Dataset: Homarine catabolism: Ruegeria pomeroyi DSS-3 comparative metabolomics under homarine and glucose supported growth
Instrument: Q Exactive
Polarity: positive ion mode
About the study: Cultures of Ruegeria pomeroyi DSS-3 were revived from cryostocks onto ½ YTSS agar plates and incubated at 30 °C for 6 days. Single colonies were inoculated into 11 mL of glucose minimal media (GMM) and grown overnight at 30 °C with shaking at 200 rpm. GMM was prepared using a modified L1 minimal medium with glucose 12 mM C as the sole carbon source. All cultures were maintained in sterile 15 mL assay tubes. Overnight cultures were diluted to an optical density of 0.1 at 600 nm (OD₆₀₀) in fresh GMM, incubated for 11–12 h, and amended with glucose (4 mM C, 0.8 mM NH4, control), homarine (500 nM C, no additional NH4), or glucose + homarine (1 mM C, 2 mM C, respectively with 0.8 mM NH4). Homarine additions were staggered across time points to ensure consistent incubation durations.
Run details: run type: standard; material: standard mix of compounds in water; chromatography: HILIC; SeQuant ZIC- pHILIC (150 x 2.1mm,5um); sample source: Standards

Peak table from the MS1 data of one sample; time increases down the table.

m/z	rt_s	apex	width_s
259.951	963	2.0e4	100
60.067	966	1.9e4	4
94.046	968	9.8e4	17
198.950	974	2.7e4	130
226.937	974	1.7e4	97
60.067	976	2.4e4	21
215.089	976	1.6e4	11
94.046	977	1.0e5	6
95.050	978	3.9e4	27
140.037	979	3.6e4	30
202.922	979	4.2e4	191
122.027	979	2.6e4	43
60.058	980	1.4e5	44
63.064	980	7.4e4	43
109.102	982	2.1e4	329
360.075	983	2.3e4	20
168.946	983	2.5e4	146
275.142	984	2.1e4	43
140.037	986	3.3e4	10
120.972	988	7.0e4	108
140.037	991	3.5e4	7
258.916	993	1.8e4	85
60.058	994	1.4e5	13
60.058	999	1.3e5	4
216.095	1000	2.1e4	7
60.058	1004	1.4e5	6
95.050	1005	4.8e4	23
94.046	1008	1.2e5	32
60.058	1009	1.5e5	4
131.118	1009	1.8e4	103
174.113	1017	2.4e4	20
143.040	1019	4.9e4	73
223.096	1020	1.0e5	803
75.056	1022	1.2e5	121
202.917	1022	2.3e4	22
122.007	1023	1.3e5	156
226.159	1023	1.8e4	111
171.138	1026	2.0e4	31
134.101	1027	4.6e4	7
122.970	1027	1.6e4	50
137.981	1029	1.8e4	121
123.117	1030	1.7e4	38
86.097	1031	7.0e4	30
146.081	1033	4.8e4	34
242.081	1033	2.6e4	17
145.097	1034	1.2e5	34
95.050	1034	5.4e4	36
60.067	1034	3.1e4	47
248.086	1034	1.6e4	31
185.090	1035	1.1e5	32
157.080	1035	7.3e4	206
207.098	1035	5.0e4	30
67.042	1035	1.6e4	44
226.104	1036	4.5e4	30
98.061	1036	2.1e4	21
156.991	1038	1.9e5	4
75.056	1038	1.6e5	64
97.077	1038	1.6e5	4
176.139	1038	1.0e5	4
272.143	1038	9.7e4	4
111.092	1038	8.6e4	4
85.077	1038	8.2e4	4
103.087	1038	7.8e4	4
158.986	1038	7.7e4	9
69.045	1038	7.3e4	4
89.072	1038	6.5e4	4
102.067	1038	5.2e4	4
126.103	1038	4.8e4	6
117.066	1038	4.8e4	4
127.087	1038	4.5e4	4
117.103	1038	4.0e4	5
76.076	1038	3.5e4	6
100.087	1038	3.0e4	5
99.092	1038	2.6e4	15
160.097	1038	1.8e4	21
150.103	1038	1.6e4	11
128.071	1038	1.7e5	36
177.087	1038	1.9e4	21
177.061	1040	3.2e4	19
225.070	1040	2.2e4	7
253.097	1040	1.9e4	25
70.066	1041	2.1e5	30
247.052	1041	1.9e4	27
235.051	1041	1.6e4	26
207.072	1042	3.9e4	32
155.079	1042	1.8e4	23
196.093	1043	2.7e4	19
135.102	1043	2.3e4	23
134.094	1044	1.7e4	24
195.059	1045	2.7e4	23
157.074	1048	2.5e4	133
94.046	1053	1.3e5	95
123.117	1059	1.8e4	34
239.964	1061	1.6e4	62
135.047	1062	5.6e4	26
82.014	1066	5.9e4	126
93.045	1071	2.9e4	132
114.559	1075	2.0e4	28
178.058	1082	2.3e4	232
111.075	1082	2.2e4	138
96.056	1086	4.2e4	13
105.043	1086	4.1e4	36
60.058	1087	2.1e5	81
80.050	1087	1.3e5	513
72.081	1087	1.0e5	13
112.062	1087	7.5e4	13
192.062	1087	2.0e4	16
120.056	1087	1.8e4	21
97.051	1087	1.6e4	13
150.091	1090	1.8e4	32
216.095	1093	2.1e4	64
169.046	1093	1.7e4	66
133.097	1094	1.5e5	32
60.058	1096	2.0e5	8
203.007	1102	1.8e4	72
284.988	1102	1.6e4	59
441.901	1103	2.5e4	30
167.107	1104	1.9e4	33
224.100	1104	1.8e4	24
119.084	1104	1.7e4	8
277.098	1107	1.7e4	59
123.077	1108	3.0e4	31
363.924	1108	1.8e4	17
219.047	1108	1.7e4	31
124.070	1109	1.4e5	39
198.009	1109	2.1e4	22
457.879	1109	1.9e4	22
72.045	1110	1.9e4	8
172.152	1110	1.9e4	12
269.162	1111	3.8e4	16
122.547	1111	2.6e4	64
322.910	1111	2.6e4	41
157.028	1113	6.7e4	226
474.893	1113	2.2e4	82
111.081	1113	2.0e4	291
164.107	1113	1.8e4	14
399.891	1113	1.7e4	20
183.028	1114	2.3e4	35
469.938	1115	2.3e4	16
61.062	1115	2.3e4	55
112.076	1115	2.1e4	42
94.547	1115	1.7e4	12
60.067	1116	4.9e4	197
244.191	1116	2.4e4	92
149.060	1116	2.2e4	55
115.123	1116	1.7e4	43
199.180	1116	1.7e4	22
165.064	1117	2.0e4	16
199.006	1117	1.9e4	54
109.076	1117	1.9e4	6
198.001	1117	1.9e4	43
169.122	1117	1.7e4	24
162.009	1118	3.4e4	135
167.047	1118	2.0e4	14
182.032	1118	2.0e4	50
304.248	1118	1.6e4	22
85.077	1119	6.8e4	4
140.082	1119	4.3e4	154
198.149	1119	2.5e4	152
88.076	1120	1.6e5	227
141.000	1120	1.2e5	178
400.887	1120	5.6e4	131
104.051	1120	2.9e4	7
105.104	1121	1.5e5	24
104.163	1121	4.8e4	7
154.123	1121	2.5e4	31
120.091	1121	1.9e4	35
396.916	1122	3.7e4	63
226.777	1122	2.1e4	27
75.056	1123	1.3e5	63
391.960	1123	4.8e4	113
94.546	1123	3.0e4	32
103.832	1123	2.6e4	27
62.049	1123	2.5e4	21
93.041	1123	2.5e4	19
142.054	1123	2.5e4	30
111.067	1123	1.9e4	11
270.148	1123	1.8e4	7
95.050	1124	6.7e4	81
142.939	1124	2.2e4	16
102.128	1124	2.1e4	10
115.123	1124	2.0e4	36
256.263	1124	2.0e4	30
86.097	1125	2.2e4	22
199.180	1125	1.9e4	8
175.123	1125	1.9e4	10
219.047	1125	1.7e4	19
148.114	1126	3.5e4	22
186.185	1126	1.9e4	16
101.108	1126	1.9e4	6
73.040	1127	5.3e4	144
153.091	1127	2.4e4	25
399.890	1127	1.7e4	10
341.942	1128	2.2e4	85
457.878	1128	1.9e4	15
96.056	1128	1.8e4	37
185.117	1128	1.8e4	18
202.997	1129	2.3e4	15
157.074	1130	2.1e4	17
211.169	1131	2.6e4	13
304.991	1131	2.3e4	6
392.288	1131	2.2e4	11
123.958	1131	1.8e4	16
63.064	1131	1.8e4	25
156.102	1132	1.9e4	16
83.015	1132	1.8e4	17
119.040	1134	3.0e4	7
117.114	1134	2.8e4	252
223.987	1134	1.7e4	5
164.107	1134	1.7e4	10
172.153	1134	1.6e4	11
127.062	1135	1.7e4	26
286.249	1137	3.9e4	5
193.159	1137	1.8e4	20
441.901	1138	2.3e4	44
91.055	1138	2.3e4	10
154.086	1138	1.8e4	8
95.050	1139	6.1e4	40
60.058	1141	2.2e5	15
172.116	1146	1.9e4	51
64.017	1149	9.9e4	91
469.938	1150	1.7e4	93
216.095	1160	2.1e4	22
132.102	1164	1.7e4	53
100.076	1173	1.0e5	18
75.056	1175	1.2e5	22
148.116	1177	4.4e4	23
251.135	1178	3.1e4	21
170.068	1179	1.7e4	25
84.081	1180	1.2e5	28
169.095	1180	2.8e4	26
129.102	1180	2.0e4	38
210.109	1181	2.6e4	24
209.075	1182	2.9e4	24
143.048	1182	6.3e4	163
75.056	1183	1.3e5	10
191.077	1183	2.6e4	29
191.103	1183	1.7e4	21
91.055	1185	2.4e4	231
171.138	1185	1.6e4	162
267.113	1186	2.2e4	23
75.056	1187	1.2e5	4
216.095	1194	1.8e4	29
226.936	1195	1.6e4	54
60.058	1196	2.3e5	48
95.050	1203	6.8e4	36
164.136	1205	1.8e4	17
179.035	1207	2.1e4	12
216.096	1210	1.9e4	5
164.128	1211	3.2e4	29
92.037	1212	2.0e5	123
123.100	1228	6.1e4	157
112.112	1228	4.8e4	678
114.559	1229	2.3e4	13
185.127	1233	1.8e4	44
216.095	1235	2.0e4	22
177.123	1235	2.0e4	29
140.021	1236	5.6e4	260
64.017	1237	7.9e4	14
60.058	1238	2.3e5	15
176.116	1238	8.3e4	27
219.083	1238	1.8e4	27
363.924	1238	1.6e4	22
158.092	1239	4.9e4	28
197.101	1240	5.3e4	26
219.109	1240	2.5e4	25
137.082	1240	2.0e4	22
122.006	1242	1.6e5	215
130.098	1242	5.1e4	27
238.115	1242	3.5e4	25
254.092	1242	1.6e4	24
237.081	1246	1.8e4	28
229.143	1253	1.6e4	60
94.046	1261	1.5e5	165
64.017	1261	1.2e5	115
203.956	1262	5.4e4	517
343.295	1262	1.9e4	48
112.062	1263	3.9e4	21
139.050	1265	1.7e4	85
95.050	1265	8.3e4	72
101.071	1266	1.4e5	223
224.100	1268	1.8e4	142
60.058	1277	2.1e5	15
75.056	1277	1.5e5	117
259.916	1278	1.9e4	48
312.112	1281	3.4e4	42
222.965	1282	2.9e4	27
181.939	1285	4.0e4	33
94.046	1286	1.6e5	18
199.950	1287	2.0e4	15
114.055	1288	1.8e4	108
142.123	1291	1.7e4	223
95.050	1300	8.5e4	22
60.058	1307	2.1e5	10
392.287	1307	1.8e4	47
122.007	1307	1.7e5	110
60.058	1310	2.0e5	6
96.958	1312	5.2e4	390
94.046	1319	1.5e5	38
130.933	1320	1.8e4	93
492.324	1320	1.7e4	82
96.056	1327	2.6e4	5
112.062	1328	5.5e4	18
86.097	1328	1.7e4	64
137.082	1328	1.6e4	53
120.056	1329	1.9e4	18
202.917	1332	1.9e4	69
229.143	1333	1.7e4	9
143.048	1335	8.2e4	155
94.547	1337	1.8e4	23
188.942	1337	1.7e4	161
75.056	1339	1.5e5	73
234.134	1340	1.7e4	94
193.159	1340	1.6e4	51
140.017	1341	1.7e4	29
277.098	1342	2.0e4	49
226.936	1343	2.0e4	128
101.108	1344	2.3e4	87
304.248	1346	1.7e4	137
128.954	1349	1.8e5	59
177.055	1350	1.2e5	844
60.067	1354	2.9e4	9
186.944	1358	8.9e4	254
121.973	1358	1.8e4	48
378.901	1361	1.8e4	44
351.937	1364	1.9e4	26
60.058	1365	2.0e5	48
375.938	1366	1.9e4	46
60.067	1368	3.1e4	18
274.994	1371	2.3e4	57
154.044	1371	1.8e4	144
94.046	1373	2.0e5	48
256.983	1378	1.8e4	60
95.050	1379	1.3e5	79
60.067	1380	3.2e4	11
261.946	1381	4.2e4	48
221.017	1381	4.1e4	104
112.062	1382	7.1e4	13
208.039	1382	1.6e4	43
120.972	1382	1.0e5	377
244.935	1382	2.5e4	48
120.091	1382	1.8e4	66
122.007	1384	2.1e5	29
140.017	1384	1.8e4	9
120.056	1384	1.8e4	30
137.984	1385	1.3e5	363
163.033	1385	7.8e4	249
221.023	1385	5.3e4	72
237.001	1385	3.7e4	54
280.984	1385	1.9e4	113
344.955	1385	1.7e4	46
94.046	1386	2.0e5	12
253.965	1386	4.1e4	111
453.903	1386	1.9e4	18
184.029	1386	1.7e4	8
60.067	1387	2.9e4	5
223.954	1387	1.8e4	57
95.050	1388	1.8e5	10
232.984	1388	1.7e4	59
138.028	1388	1.6e4	58
219.989	1389	4.4e4	58
223.021	1389	2.0e4	74
201.973	1389	1.9e4	51
240.022	1389	1.9e4	53
241.019	1389	1.7e4	37
164.034	1389	1.7e4	26
154.086	1389	1.6e4	9
183.029	1390	6.5e4	88
273.960	1390	1.8e4	21
226.022	1390	1.7e4	27
90.526	1390	1.7e4	10
260.010	1390	1.6e4	20
161.999	1391	3.5e4	42
60.067	1391	3.1e4	29
88.076	1392	1.5e5	150
162.929	1392	7.0e4	320
145.934	1392	1.6e4	48
239.021	1393	5.1e4	98
182.031	1393	4.9e4	95
260.912	1393	2.2e4	32
188.128	1393	1.8e4	13
225.021	1394	6.2e4	127
237.987	1394	6.0e4	73
304.937	1394	3.2e4	66
238.988	1394	2.2e4	47
227.018	1394	2.1e4	38
289.958	1394	1.7e4	34
181.031	1395	2.0e5	128
195.974	1395	9.9e4	161
203.007	1395	5.6e4	91
112.051	1395	4.8e4	112
141.014	1395	1.7e4	41
221.987	1395	1.6e4	40
122.007	1396	2.2e5	108
94.546	1396	3.6e4	19
94.547	1396	2.0e4	10
207.073	1396	1.9e4	55
151.112	1396	1.7e4	16
283.954	1397	2.5e4	62
178.159	1397	1.7e4	5
